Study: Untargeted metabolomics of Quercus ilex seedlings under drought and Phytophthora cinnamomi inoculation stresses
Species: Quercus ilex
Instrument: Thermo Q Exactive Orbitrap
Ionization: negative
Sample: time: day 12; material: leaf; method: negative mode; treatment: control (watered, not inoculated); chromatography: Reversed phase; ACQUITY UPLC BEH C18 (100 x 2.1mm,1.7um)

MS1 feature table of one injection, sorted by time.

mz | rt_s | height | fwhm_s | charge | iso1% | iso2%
677.1263 | 239 | 9.7e5 | 4 | 1 | 53 | -
286.6983 | 239 | 8.9e5 | 3 | - | - | -
615.1279 | 239 | 8.9e5 | 4 | - | - | -
286.7648 | 239 | 8.6e5 | 4 | - | - | -
164.0113 | 239 | 8.5e5 | 3 | - | - | -
355.0302 | 239 | 8.5e5 | 4 | - | - | -
421.0231 | 239 | 8.4e5 | 4 | - | - | -
388.9965 | 239 | 7.0e5 | 5 | - | - | -
101.9335 | 239 | 6.3e5 | 6 | - | - | -
72.5202 | 239 | 6.2e5 | 4 | - | - | -
341.0874 | 239 | 6.2e5 | 4 | - | - | -
901.1457 | 239 | 6.0e5 | 6 | 2 | 124 | -
632.0622 | 239 | 6.0e5 | 4 | - | - | -
150.0319 | 239 | 5.8e5 | 4 | - | - | -
575.1200 | 239 | 5.5e5 | 6 | - | - | -
751.1511 | 239 | 5.2e5 | 6 | 1 | 38 | -
647.1384 | 239 | 5.2e5 | 5 | - | - | -
407.0072 | 240 | 4.1e6 | 5 | 1 | 25 | -
385.0326 | 240 | 3.8e6 | 4 | 1 | 22 | -
110.9756 | 240 | 3.3e6 | 5 | - | - | -
323.0327 | 240 | 2.1e6 | 4 | - | - | -
123.0447 | 240 | 2.1e6 | 4 | - | - | -
91.4604 | 240 | 1.9e6 | 4 | - | - | -
149.0241 | 240 | 1.5e6 | 7 | - | - | -
132.9233 | 240 | 1.5e6 | 6 | - | - | -
121.0291 | 240 | 1.4e6 | 4 | - | - | -
481.1347 | 240 | 1.3e6 | 4 | - | - | -
221.0817 | 240 | 1.1e6 | 4 | - | - | -
197.0454 | 240 | 1.1e6 | 3 | - | - | -
367.1245 | 240 | 1.1e6 | 3 | - | - | -
114.9339 | 240 | 1.0e6 | 5 | - | - | -
161.0241 | 240 | 8.8e5 | 4 | - | - | -
587.1373 | 240 | 6.2e5 | 3 | - | - | -
159.0449 | 240 | 6.2e5 | 4 | - | - | -
83.0137 | 240 | 5.7e5 | 3 | - | - | -
122.0370 | 240 | 5.6e5 | 4 | - | - | -
753.1322 | 240 | 5.1e5 | 4 | - | - | -
463.0881 | 241 | 4.7e6 | 3 | 1 | 22 | -
465.1040 | 241 | 4.1e6 | 3 | 1 | 30 | -
891.1334 | 241 | 3.6e6 | 4 | 2 | 71 | -
451.1239 | 241 | 1.7e6 | 4 | 1 | 25 | -
301.1036 | 241 | 1.7e6 | 4 | - | - | -
203.0560 | 241 | 7.6e5 | 4 | - | - | -
455.0362 | 241 | 7.4e5 | 5 | - | - | -
645.1243 | 241 | 7.0e5 | 2 | - | - | -
783.5705 | 241 | 6.7e5 | 6 | - | - | -
351.0718 | 241 | 5.5e5 | 6 | - | - | -
204.0300 | 241 | 4.7e6 | 4 | 1 | 11 | -
163.0397 | 241 | 3.8e6 | 4 | - | - | -
119.0500 | 241 | 1.4e6 | 3 | - | - | -
409.0302 | 241 | 1.1e6 | 6 | - | - | -
333.0614 | 241 | 1.1e6 | 5 | - | - | -
419.1557 | 241 | 9.7e5 | 3 | - | - | -
849.2032 | 241 | 9.6e5 | 3 | - | - | -
625.1563 | 241 | 8.9e5 | 3 | - | - | -
893.1447 | 241 | 8.8e5 | 8 | - | - | -
675.1922 | 241 | 5.8e5 | 3 | - | - | -
497.1296 | 241 | 5.6e5 | 4 | - | - | -
160.0402 | 241 | 5.4e5 | 3 | - | - | -
451.0870 | 241 | 5.1e5 | 8 | - | - | -
435.0696 | 242 | 4.1e6 | 3 | - | - | -
756.1066 | 242 | 2.5e6 | 6 | 2 | 81 | -
487.1666 | 242 | 2.2e6 | 3 | - | - | -
405.0804 | 242 | 1.5e6 | 3 | - | - | -
112.9812 | 242 | 1.5e6 | 3 | - | - | -
451.1605 | 242 | 1.1e6 | 4 | - | - | -
497.1670 | 242 | 9.0e5 | 3 | - | - | -
755.0992 | 242 | 8.2e5 | 4 | 2 | 67 | -
425.1452 | 243 | 4.3e6 | 3 | 1 | 22 | -
433.1350 | 243 | 2.3e6 | 3 | - | - | -
495.0780 | 243 | 1.3e6 | 4 | 1 | 34 | -
728.6590 | 243 | 9.6e5 | 8 | 2 | 53 | -
307.1033 | 243 | 7.4e5 | 5 | - | - | -
183.0297 | 243 | 6.9e5 | 6 | - | - | -
437.1302 | 243 | 6.1e5 | 3 | - | - | -
797.0977 | 243 | 6.0e5 | 4 | 2 | 64 | -
759.1003 | 243 | 5.1e5 | 2 | 2 | 74 | -
209.0454 | 243 | 5.1e5 | 3 | - | - | -
633.0731 | 244 | 3.1e6 | 4 | 1 | 28 | -
377.1815 | 244 | 2.3e6 | 3 | 1 | 19 | -
319.0854 | 244 | 1.8e6 | 4 | 1 | 13 | -
584.1245 | 244 | 1.7e6 | 11 | 2 | 69 | -
407.1920 | 244 | 1.4e6 | 3 | - | - | -
529.1772 | 244 | 8.9e5 | 4 | - | - | -
661.0646 | 244 | 6.6e5 | 3 | - | - | -
623.0667 | 244 | 5.9e5 | 3 | 2 | 71 | -
661.1566 | 244 | 5.2e5 | 4 | - | - | -
371.1344 | 245 | 2.3e6 | 4 | 1 | 17 | -
455.1559 | 245 | 1.3e6 | 3 | - | - | -
211.0611 | 245 | 1.0e6 | 4 | - | - | -
830.0969 | 245 | 9.7e5 | 5 | 2 | 106 | -
389.1087 | 245 | 7.7e5 | 4 | - | - | -
659.1176 | 245 | 7.3e5 | 3 | 1 | 48 | -
457.1353 | 245 | 7.0e5 | 3 | - | - | -
686.0651 | 245 | 6.7e5 | 4 | 2 | 59 | -
337.1402 | 245 | 5.5e5 | 5 | - | - | -
583.1171 | 245 | 5.1e5 | 5 | 2 | 56 | -
508.1006 | 245 | 9.2e5 | 4 | 2 | 55 | -
383.1193 | 245 | 8.9e5 | 3 | - | - | -
1017.2102 | 245 | 7.8e5 | 4 | 1 | 45 | -
521.0701 | 245 | 7.4e5 | 3 | - | - | -
897.1880 | 245 | 6.4e5 | 4 | 1 | 41 | -
411.1872 | 245 | 6.2e5 | 4 | - | - | -
479.0831 | 246 | 1.1e6 | 4 | 1 | 25 | -
433.0775 | 246 | 1.1e6 | 4 | - | - | -
602.0627 | 246 | 1.0e6 | 5 | - | - | -
531.0544 | 246 | 6.9e5 | 4 | - | - | -
481.0988 | 247 | 3.9e6 | 3 | 1 | 26 | -
607.1458 | 247 | 2.1e6 | 4 | 1 | 43 | -
652.1327 | 247 | 2.1e6 | 5 | 2 | 68 | -
785.0842 | 247 | 1.5e6 | 3 | 1 | 29 | 13
392.0385 | 247 | 8.5e5 | 3 | 2 | 42 | -
691.1067 | 247 | 7.8e5 | 4 | - | - | -
91.0036 | 248 | 5.1e6 | 14 | 1 | 3 | -
527.1403 | 248 | 2.1e6 | 4 | 1 | 24 | -
167.0349 | 248 | 1.3e6 | 5 | - | - | -
395.1344 | 248 | 1.3e6 | 4 | - | - | -
501.0656 | 248 | 7.9e5 | 3 | - | - | -
337.1139 | 248 | 5.5e5 | 10 | - | - | -
881.1935 | 249 | 3.0e6 | 8 | 1 | 52 | 13
167.0712 | 249 | 2.2e6 | 4 | - | - | -
465.1037 | 249 | 1.4e6 | 4 | - | - | -
138.0559 | 249 | 1.2e6 | 4 | - | - | -
625.1158 | 249 | 1.1e6 | 4 | 2 | 46 | -
577.6321 | 249 | 8.0e5 | 5 | - | - | -
720.1589 | 250 | 2.7e6 | 21 | 2 | 91 | -
112.9815 | 250 | 1.8e6 | 10 | - | - | -
165.0556 | 250 | 1.2e6 | 3 | - | - | -
387.0932 | 250 | 1.1e6 | 3 | - | - | -
373.0926 | 250 | 1.1e6 | 4 | 1 | 21 | -
194.9464 | 250 | 1.1e6 | 30 | - | - | -
300.1087 | 250 | 8.8e5 | 4 | - | - | -
677.2086 | 250 | 7.7e5 | 4 | - | - | -
419.0983 | 250 | 5.6e5 | 5 | - | - | -
435.1508 | 251 | 9.7e5 | 3 | - | - | -
417.1402 | 251 | 9.4e5 | 5 | - | - | -
419.1559 | 251 | 8.3e5 | 4 | - | - | -
407.1557 | 251 | 7.9e5 | 4 | - | - | -
541.2136 | 251 | 6.7e5 | 3 | - | - | -
293.0303 | 251 | 5.9e5 | 3 | - | - | -
891.6349 | 251 | 5.3e5 | 4 | - | - | -
439.1062 | 251 | 5.3e5 | 4 | - | - | -
303.0509 | 251 | 4.0e6 | 5 | 1 | 16 | -
591.1143 | 251 | 2.6e6 | 4 | 1 | 41 | -
413.1664 | 251 | 1.8e6 | 4 | 1 | 23 | -
389.1452 | 251 | 1.7e6 | 4 | - | - | -
285.0404 | 251 | 1.2e6 | 3 | - | - | -
415.0669 | 251 | 6.6e5 | 26 | 1 | 27 | -
241.1081 | 251 | 6.0e5 | 3 | - | - | -
691.1279 | 251 | 5.7e5 | 3 | - | - | -
178.0509 | 251 | 5.1e5 | 3 | - | - | -
447.1144 | 251 | 5.1e5 | 4 | - | - | -
618.0759 | 251 | 5.0e5 | 4 | 2 | 55 | -
675.1117 | 252 | 2.8e6 | 4 | 1 | 33 | 9
499.0862 | 252 | 2.1e6 | 3 | 1 | 17 | -
421.1123 | 252 | 1.8e6 | 3 | 1 | 17 | -
329.0876 | 252 | 1.7e6 | 4 | - | - | -
469.0973 | 252 | 1.3e6 | 7 | - | - | -
347.0769 | 252 | 1.3e6 | 4 | - | - | -
801.0793 | 252 | 1.2e6 | 3 | 1 | 39 | -
375.0928 | 252 | 1.0e6 | 3 | - | - | -
645.1228 | 252 | 9.7e5 | 3 | 1 | 41 | -
575.1192 | 252 | 9.1e5 | 5 | - | - | -
391.1223 | 252 | 8.6e5 | 6 | - | - | -
423.0908 | 252 | 7.4e5 | 3 | - | - | -
503.1897 | 252 | 5.7e5 | 4 | - | - | -
745.1404 | 252 | 5.5e5 | 3 | - | - | -
581.0910 | 253 | 1.9e6 | 4 | 1 | 25 | -
597.1068 | 253 | 1.5e6 | 6 | 1 | 25 | -
519.0900 | 253 | 9.0e5 | 2 | - | - | -
225.0766 | 253 | 6.2e5 | 3 | - | - | -
617.1303 | 253 | 6.0e5 | 6 | 1 | 41 | -
796.6662 | 253 | 5.2e5 | 10 | - | - | -
483.0782 | 254 | 4.2e6 | 4 | 1 | 26 | -
327.1083 | 254 | 2.8e6 | 3 | - | - | -
501.1827 | 254 | 2.8e6 | 4 | - | - | -
437.1088 | 254 | 2.7e6 | 3 | - | - | -
78.9590 | 254 | 2.3e6 | 34 | - | - | -
297.0249 | 254 | 8.9e5 | 4 | - | - | -
449.0726 | 254 | 8.5e5 | 4 | - | - | -
449.2028 | 254 | 7.6e5 | 4 | - | - | -
299.0771 | 254 | 7.6e5 | 3 | - | - | -
415.1244 | 254 | 6.7e5 | 3 | - | - | -
465.1613 | 254 | 5.8e5 | 3 | - | - | -
652.0588 | 255 | 1.2e6 | 4 | 2 | 69 | -
511.2029 | 255 | 1.0e6 | 4 | - | - | -
614.0609 | 255 | 8.8e5 | 4 | 2 | 74 | -
377.0876 | 256 | 3.4e6 | 5 | 1 | 21 | -
181.0506 | 256 | 1.4e6 | 4 | - | - | -
439.1607 | 256 | 1.4e6 | 3 | - | - | -
457.1715 | 256 | 1.0e6 | 3 | - | - | -
784.0756 | 256 | 8.4e5 | 3 | 2 | 65 | -
256.0226 | 256 | 7.5e5 | 3 | - | - | -
286.0122 | 256 | 7.0e5 | 3 | - | - | -
647.1980 | 257 | 1.5e6 | 5 | - | - | -
652.1326 | 257 | 1.3e6 | 6 | 2 | 70 | -
584.1061 | 257 | 1.2e6 | 3 | - | - | -
963.1755 | 257 | 8.7e5 | 6 | 1 | 45 | 16
746.0938 | 257 | 8.1e5 | 5 | 2 | 82 | -
407.1347 | 257 | 6.4e5 | 8 | - | - | -
630.1041 | 257 | 5.6e5 | 3 | - | - | -
593.1301 | 257 | 1.4e6 | 3 | 1 | 31 | -
403.1244 | 257 | 1.1e6 | 3 | - | - | -
431.1556 | 257 | 9.7e5 | 3 | - | - | -
677.2087 | 257 | 8.9e5 | 3 | - | - | -
148.0767 | 257 | 6.1e5 | 4 | - | - | -
359.0983 | 257 | 5.8e5 | 4 | - | - | -
337.1502 | 257 | 5.3e5 | 4 | - | - | -
289.1657 | 257 | 5.2e5 | 4 | - | - | -
121.0294 | 258 | 2.9e6 | 4 | - | - | -
469.1714 | 258 | 2.5e6 | 3 | 1 | 23 | -
542.0337 | 258 | 2.4e6 | 4 | 2 | 60 | -
447.1871 | 258 | 2.3e6 | 3 | 1 | 22 | -
747.1013 | 258 | 1.6e6 | 5 | 2 | 85 | -
465.1037 | 258 | 1.2e6 | 3 | - | - | -
436.0882 | 258 | 7.0e5 | 3 | - | - | -
485.0914 | 258 | 6.0e5 | 2 | - | - | -
796.1649 | 258 | 6.0e5 | 10 | - | - | -
325.1502 | 258 | 5.9e5 | 3 | - | - | -
858.0669 | 258 | 5.3e5 | 4 | 2 | 93 | -
91.0036 | 259 | 4.6e6 | 17 | - | - | -
177.0192 | 259 | 1.7e6 | 3 | - | - | -
689.1509 | 259 | 9.5e5 | 4 | - | - | -
413.2028 | 259 | 7.0e5 | 4 | - | - | -
382.1142 | 260 | 4.0e6 | 4 | 1 | 20 | -
611.0678 | 260 | 1.3e6 | 3 | 2 | 47 | -
527.2343 | 260 | 1.0e6 | 5 | 1 | 31 | -
347.1346 | 260 | 9.0e5 | 4 | - | - | -
313.0928 | 260 | 8.6e5 | 3 | - | - | -
391.1609 | 260 | 6.7e5 | 8 | 1 | 20 | -
487.1457 | 260 | 5.9e5 | 3 | - | - | -
753.1306 | 260 | 5.3e5 | 3 | - | - | -
567.0965 | 261 | 3.2e6 | 4 | 1 | 26 | -
551.0807 | 261 | 2.9e6 | 4 | 1 | 21 | -
447.1638 | 261 | 1.2e6 | 4 | - | - | -
521.0907 | 261 | 1.0e6 | 4 | - | - | -
527.1403 | 261 | 9.3e5 | 3 | - | - | -
463.1800 | 261 | 6.8e5 | 3 | - | - | -
259.1186 | 261 | 5.8e5 | 3 | - | - | -
511.1088 | 262 | 2.5e6 | 3 | 1 | 26 | -
417.1401 | 262 | 2.2e6 | 3 | 1 | 18 | -
401.1452 | 262 | 1.8e6 | 3 | - | - | -
489.0807 | 262 | 1.6e6 | 3 | 1 | 19 | 30
165.0192 | 262 | 1.4e6 | 5 | - | - | -
259.0722 | 262 | 1.2e6 | 4 | - | - | -
822.1000 | 262 | 9.6e5 | 3 | 2 | 97 | -
445.1351 | 262 | 9.4e5 | 3 | - | - | -
827.1235 | 262 | 9.1e5 | 3 | 1 | 38 | -
635.0419 | 262 | 6.5e5 | 3 | - | - | -
413.1664 | 262 | 1.2e6 | 3 | 1 | 18 | -
686.0651 | 262 | 1.1e6 | 9 | 2 | 59 | -
471.1719 | 262 | 9.0e5 | 4 | - | - | -
525.2185 | 262 | 8.9e5 | 4 | 1 | 25 | -
469.0985 | 262 | 8.8e5 | 2 | - | - | -
467.0358 | 262 | 6.7e5 | 3 | 2 | 36 | -
358.1296 | 262 | 6.4e5 | 2 | - | - | -
557.1864 | 262 | 5.4e5 | 3 | - | - | -
647.1980 | 263 | 4.9e6 | 6 | 1 | 35 | 7
579.1506 | 263 | 4.7e6 | 4 | 1 | 35 | -
539.1403 | 263 | 2.7e6 | 3 | - | - | -
169.0141 | 263 | 1.9e6 | 7 | - | - | -
541.1689 | 263 | 1.2e6 | 3 | - | - | -
511.1793 | 263 | 9.1e5 | 3 | - | - | -
650.0732 | 263 | 8.9e5 | 3 | 2 | 69 | -
403.1608 | 263 | 7.7e5 | 3 | - | - | -
385.0563 | 263 | 7.3e5 | 3 | - | - | -
511.1457 | 263 | 6.6e5 | 3 | - | - | -
497.1303 | 263 | 5.8e5 | 7 | - | - | -
303.0509 | 263 | 5.3e5 | 3 | - | - | -
353.0876 | 263 | 5.3e5 | 3 | - | - | -
745.1751 | 263 | 5.0e5 | 7 | - | - | -
179.0349 | 264 | 4.3e6 | 4 | - | - | -
425.1453 | 264 | 2.4e6 | 3 | 1 | 22 | -
523.1666 | 264 | 2.2e6 | 3 | - | - | -
495.1145 | 264 | 1.9e6 | 5 | - | - | -
299.0406 | 264 | 1.0e6 | 2 | - | - | -
319.0457 | 264 | 1.0e6 | 3 | - | - | -
455.1560 | 264 | 8.4e5 | 7 | 1 | 27 | -
325.1404 | 264 | 7.9e5 | 3 | - | - | -
298.0931 | 264 | 6.2e5 | 3 | - | - | -
183.0297 | 264 | 5.8e5 | 5 | - | - | -
547.0860 | 264 | 5.6e5 | 3 | - | - | -
449.1089 | 265 | 5.2e6 | 3 | 1 | 21 | -
409.0598 | 265 | 2.4e6 | 3 | - | - | -
535.0856 | 265 | 1.0e6 | 3 | - | - | -
435.0931 | 265 | 7.5e5 | 4 | - | - | -
935.0794 | 265 | 6.4e5 | 3 | 2 | 92 | -
287.0560 | 265 | 5.2e5 | 4 | - | - | -
483.1141 | 266 | 4.0e6 | 3 | 1 | 22 | -
453.0675 | 266 | 3.0e6 | 4 | 1 | 20 | -
112.9815 | 266 | 1.8e6 | 28 | - | - | -
453.1190 | 266 | 1.4e6 | 3 | - | - | -
175.0610 | 266 | 1.3e6 | 4 | - | - | -
652.1328 | 266 | 1.3e6 | 8 | 2 | 73 | -
391.1607 | 266 | 9.9e5 | 5 | - | - | -
517.1899 | 266 | 5.0e5 | 3 | - | - | -
401.0877 | 267 | 3.3e6 | 3 | - | - | -
384.1451 | 267 | 3.2e6 | 3 | 1 | 20 | -
247.0245 | 267 | 1.1e6 | 3 | - | - | -
307.0094 | 267 | 8.3e5 | 3 | - | - | -
553.1533 | 267 | 7.7e5 | 3 | - | - | -
423.0698 | 267 | 6.8e5 | 3 | - | - | -
455.1770 | 267 | 6.8e5 | 4 | - | - | -
430.1505 | 267 | 5.9e5 | 3 | - | - | -
288.9990 | 267 | 5.2e5 | 3 | - | - | -
569.1700 | 267 | 5.0e5 | 3 | - | - | -
451.2188 | 267 | 2.0e6 | 7 | 1 | 30 | -
417.1406 | 267 | 1.4e6 | 4 | - | - | -
677.2085 | 267 | 1.2e6 | 3 | 1 | 37 | -
347.1247 | 267 | 8.3e5 | 2 | 1 | 24 | -
479.1542 | 267 | 6.6e5 | 4 | - | - | -
827.1235 | 267 | 5.6e5 | 3 | - | - | -
463.0883 | 267 | 5.4e5 | 3 | - | - | -
393.1766 | 268 | 3.5e6 | 6 | 1 | 16 | -
355.1033 | 268 | 2.4e6 | 4 | 1 | 11 | -
538.0556 | 268 | 1.7e6 | 3 | 2 | 57 | -
892.1411 | 268 | 1.2e6 | 3 | 2 | 75 | -
576.0533 | 268 | 1.1e6 | 3 | - | - | -
361.0927 | 268 | 6.8e5 | 4 | - | - | -
369.0825 | 269 | 3.0e6 | 5 | 1 | 16 | -
356.0982 | 269 | 2.8e6 | 3 | - | - | -
593.1301 | 269 | 2.1e6 | 4 | 1 | 39 | -
395.1346 | 269 | 1.3e6 | 5 | 1 | 20 | -
508.1007 | 269 | 1.2e6 | 4 | 2 | 52 | -
597.1068 | 269 | 1.1e6 | 4 | 2 | 67 | -
413.1663 | 269 | 9.2e5 | 7 | 1 | 24 | -
1017.2107 | 269 | 5.9e5 | 3 | 1 | 56 | -
523.1666 | 270 | 4.5e6 | 3 | 1 | 28 | -
259.0723 | 270 | 2.9e6 | 3 | - | - | -
371.0981 | 270 | 8.4e5 | 4 | - | - | -
471.1716 | 270 | 7.8e5 | 3 | - | - | -
783.0681 | 270 | 6.6e5 | 5 | 1 | 73 | -
617.0312 | 270 | 6.6e5 | 3 | - | - | -
469.0047 | 271 | 1.6e6 | 4 | - | - | -
447.1639 | 271 | 6.5e5 | 3 | - | - | -
475.0880 | 271 | 5.5e5 | 4 | - | - | -
431.1196 | 271 | 4.9e5 | 13 | - | - | -
645.1224 | 272 | 4.4e6 | 3 | 1 | 39 | -
407.0982 | 272 | 3.6e6 | 3 | - | - | -
357.1190 | 272 | 2.2e6 | 3 | - | - | -
691.1282 | 272 | 2.1e6 | 3 | - | - | -
623.1404 | 272 | 1.8e6 | 3 | - | - | -
613.1117 | 272 | 1.5e6 | 3 | - | - | -
451.0879 | 272 | 6.2e5 | 5 | - | - | -
373.0926 | 272 | 5.8e5 | 4 | - | - | -
419.0984 | 272 | 5.3e5 | 5 | - | - | -
525.2184 | 272 | 2.8e6 | 3 | 1 | 28 | -
477.1378 | 272 | 2.3e6 | 3 | - | - | -
493.1541 | 272 | 1.7e6 | 3 | - | - | -
748.1097 | 272 | 1.6e6 | 5 | 2 | 73 | -
575.1191 | 272 | 1.5e6 | 3 | - | - | -
341.1238 | 272 | 1.2e6 | 3 | - | - | -
351.1294 | 272 | 1.2e6 | 3 | - | - | -
323.1344 | 272 | 1.1e6 | 3 | - | - | -
389.0877 | 272 | 9.0e5 | 7 | 1 | 17 | -
415.1375 | 272 | 8.5e5 | 3 | - | - | -
471.1506 | 273 | 4.7e6 | 3 | 1 | 22 | -
153.0192 | 273 | 3.5e6 | 106 | - | - | -
395.1192 | 273 | 2.8e6 | 3 | - | - | -
125.0242 | 273 | 1.7e6 | 144 | 1 | 8 | -
433.0752 | 273 | 9.0e5 | 2 | - | - | -
517.1556 | 273 | 8.7e5 | 3 | - | - | -
436.0881 | 273 | 8.6e5 | 5 | - | - | -
505.1563 | 273 | 6.7e5 | 3 | - | - | -
195.0661 | 273 | 6.5e5 | 3 | - | - | -
403.1243 | 273 | 5.4e5 | 5 | - | - | -
361.1502 | 273 | 5.3e5 | 5 | - | - | -
557.1278 | 273 | 5.3e5 | 2 | - | - | -
116.9284 | 274 | 4.2e6 | 15 | - | - | -
337.0928 | 274 | 3.9e6 | 3 | - | - | -
541.0256 | 274 | 3.2e6 | 3 | 2 | 52 | -
587.1980 | 274 | 3.0e6 | 2 | 1 | 34 | -
241.1081 | 274 | 2.2e6 | 3 | - | - | -
423.1061 | 274 | 1.8e6 | 3 | - | - | -
541.2134 | 274 | 1.5e6 | 4 | - | - | -
439.1220 | 274 | 1.4e6 | 3 | - | - | -
571.2029 | 274 | 1.4e6 | 2 | - | - | -
639.1695 | 274 | 1.3e6 | 6 | 1 | 33 | -
575.0443 | 274 | 9.0e5 | 4 | - | - | -
553.2136 | 274 | 8.4e5 | 3 | - | - | -
609.1800 | 274 | 6.7e5 | 2 | - | - | -
618.0386 | 274 | 6.5e5 | 3 | - | - | -
439.1607 | 274 | 6.1e5 | 5 | - | - | -
409.1712 | 274 | 5.4e5 | 12 | - | - | -
391.1011 | 275 | 3.7e6 | 4 | - | - | -
265.0751 | 275 | 3.2e6 | 4 | - | - | -
327.0518 | 275 | 2.4e6 | 3 | - | - | -
323.0326 | 275 | 2.2e6 | 3 | - | - | -
407.1171 | 275 | 2.1e6 | 4 | - | - | -
215.0349 | 275 | 1.8e6 | 4 | - | - | -
217.0504 | 275 | 1.7e6 | 3 | - | - | -
466.0281 | 275 | 1.2e6 | 4 | 2 | 44 | -
427.1456 | 275 | 1.2e6 | 4 | - | - | -
409.1503 | 275 | 1.1e6 | 3 | - | - | -
229.0691 | 275 | 8.4e5 | 3 | - | - | -
384.1297 | 275 | 7.3e5 | 3 | - | - | -
407.1561 | 275 | 5.2e5 | 6 | - | - | -
467.1193 | 276 | 5.1e6 | 3 | 1 | 24 | -
361.1120 | 276 | 2.4e6 | 3 | - | - | -
617.1300 | 276 | 1.1e6 | 4 | 1 | 38 | -
